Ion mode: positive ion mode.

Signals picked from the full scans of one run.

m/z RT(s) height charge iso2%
650.098 259 4.4e1 - -
279.168 260 6.7e1 - -
578.151 260 1.6e1 - -
609.282 262 2.6e1 - -
608.959 262 2.5e1 - -
811.122 263 6.0e1 - -
158.964 263 6.0e1 1 -
202.088 263 4.7e1 - -
105.033 263 4.3e1 - -
536.227 263 3.8e1 - -
762.213 263 3.2e1 - -
518.222 263 2.7e1 - -
147.046 263 2.5e1 - -
755.186 264 5.4e1 - -
406.060 264 2.3e1 - -
345.151 264 4.7e1 - -
773.197 264 2.6e1 - -
623.119 265 4.1e1 - -
1435.311 265 3.4e1 - -
316.222 265 3.0e1 - -
649.260 265 2.8e1 - -
1382.377 265 2.1e1 - -
819.187 265 6.8e1 - -
1302.262 265 6.5e1 - -
841.131 265 4.9e1 1 42
1465.298 265 3.7e1 - -
663.135 265 2.8e1 - -
285.169 265 2.8e1 - -
373.248 266 5.3e1 - -
840.117 266 3.9e1 - -
801.180 266 3.9e1 - -
629.717 266 3.0e1 - -
785.201 266 2.9e1 - -
657.168 266 2.7e1 - -
433.119 267 2.4e1 - -
545.198 267 2.3e1 - -
177.058 267 1.8e1 - -
209.080 267 2.5e1 - -
804.417 267 1.9e1 3 -
186.960 268 2.5e1 - -
468.233 268 3.1e1 - -
359.170 268 1.8e1 - -
128.952 269 4.3e1 - -
736.743 269 4.1e1 3 -
737.072 270 6.6e1 3 -
475.236 270 3.0e1 - -
536.225 270 3.8e1 - -
111.017 270 2.5e1 - -
374.229 271 6.7e1 - -
514.897 271 3.4e1 - -
565.162 271 3.0e1 - -
111.985 271 1.7e1 - -
715.136 272 7.0e1 - -
580.183 272 4.3e1 - -
173.130 272 2.3e1 - -
564.353 273 3.2e1 - -
569.305 273 1.9e1 - -
423.129 273 1.6e1 - -
480.217 274 4.3e1 - -
415.107 274 3.1e1 - -
496.216 274 5.5e1 - -
759.200 275 2.8e1 - -
344.248 275 2.6e1 - -
609.183 275 5.5e1 - -
302.206 275 4.6e1 - -
788.210 276 5.5e1 - -
316.223 276 5.5e1 - -
130.968 276 4.1e1 - -
461.767 277 4.4e1 2 -
113.964 278 4.9e1 - -
285.173 278 3.4e1 - -
481.234 278 3.0e1 - -
163.134 278 2.6e1 - -
370.243 278 5.7e1 - -
437.986 278 2.8e1 - -
559.169 279 6.7e1 - -
233.082 279 5.1e1 - -
521.191 279 4.3e1 - -
186.963 279 1.9e1 - -
593.150 280 6.9e1 - -
141.960 280 2.7e1 - -
611.164 280 2.1e1 - -
175.074 280 2.0e1 - -
760.189 280 2.2e1 - -
303.051 281 6.1e1 - -
609.174 281 5.1e1 - -
545.201 282 6.2e1 - -
313.143 282 3.7e1 - -
318.181 282 3.2e1 - -
332.162 282 2.7e1 - -
375.008 282 2.4e1 - -
584.233 283 2.5e1 - -
128.952 284 3.3e1 - -
758.207 284 2.5e1 - -
736.910 284 1.9e1 - -
963.276 284 1.8e1 - -
709.233 285 2.4e1 - -
316.049 285 1.7e1 - -
655.192 285 6.5e1 - -
735.888 285 2.7e1 - -
656.208 285 2.6e1 - -
907.252 285 1.8e1 - -
344.254 286 5.5e1 - -
577.151 286 5.8e1 - -
479.120 287 2.7e1 - -
787.221 287 2.6e1 - -
626.293 287 2.2e1 - -
325.109 287 2.0e1 - -
186.958 288 2.4e1 - -
487.213 288 2.1e1 - -
285.169 288 1.8e1 - -
758.351 290 6.0e1 - -
758.026 290 4.6e1 - -
758.686 290 4.1e1 - -
165.055 290 4.8e1 - -
765.202 291 2.8e1 - -
624.278 291 6.7e1 - -
742.584 291 5.1e1 - -
855.139 291 4.6e1 1 -
854.127 291 3.4e1 - -
678.087 291 2.6e1 - -
1593.405 291 2.2e1 - -
813.177 291 2.0e1 - -
177.053 292 6.3e1 - -
1533.383 292 4.2e1 - -
1535.343 292 3.3e1 - -
209.156 292 2.8e1 - -
1625.348 292 2.8e1 - -
1565.340 292 7.0e1 - -
773.454 292 6.5e1 - -
1544.433 292 2.4e1 - -
1566.365 293 4.8e1 - -
648.074 293 4.1e1 - -
479.109 293 2.0e1 - -
914.118 293 1.9e1 - -
772.638 293 6.4e1 - -
648.084 293 4.9e1 - -
1563.405 293 4.8e1 - -
797.666 293 4.6e1 2 -
785.195 293 4.5e1 - -
413.065 293 2.8e1 - -
777.502 293 2.2e1 - -
414.062 293 1.9e1 - -
649.083 294 4.3e1 - -
386.125 294 3.6e1 - -
678.177 295 2.3e1 - -
441.178 295 5.9e1 - -
433.077 297 4.2e1 - -
225.076 297 3.5e1 - -
717.199 297 2.9e1 - -
207.067 297 7.0e1 - -
567.169 298 5.8e1 - -
495.130 298 3.6e1 - -
401.155 298 6.7e1 - -
331.155 298 5.4e1 - -
128.952 298 4.9e1 - -
273.165 298 2.1e1 - -
348.079 299 1.9e1 - -
330.171 299 2.6e1 - -
700.179 300 2.6e1 - -
487.210 300 3.0e1 - -
186.956 300 2.8e1 - -
594.268 301 5.3e1 - -
819.729 301 1.9e1 - -
515.184 302 4.2e1 - -
510.230 302 2.9e1 - -
625.280 302 2.4e1 - -
596.153 302 2.0e1 - -
661.181 302 4.5e1 - -
638.183 302 3.6e1 - -
493.133 302 3.2e1 - -
589.192 304 4.4e1 - -
141.961 304 3.4e1 - -
596.291 304 2.2e1 - -
595.166 305 5.8e1 - -
478.116 306 2.3e1 - -
596.176 306 1.8e1 - -
838.727 307 2.8e1 - -
163.060 307 2.4e1 - -
470.251 307 1.8e1 - -
127.042 307 1.8e1 - -
145.051 307 1.7e1 - -
763.183 308 6.2e1 - -
552.256 308 6.0e1 1 -
186.960 308 2.6e1 - -
839.067 308 1.7e1 - -
358.271 308 3.2e1 - -
787.212 309 4.5e1 - -
655.184 311 3.7e1 - -
640.203 311 3.3e1 - -
589.322 311 2.1e1 - -
799.171 311 6.8e1 - -
607.172 312 1.9e1 - -
341.139 312 3.2e1 - -
323.126 312 2.5e1 - -
520.197 313 4.4e1 - -
619.244 313 1.7e1 - -
357.137 313 5.9e1 - -
383.153 314 1.8e1 - -
401.157 315 3.8e1 - -
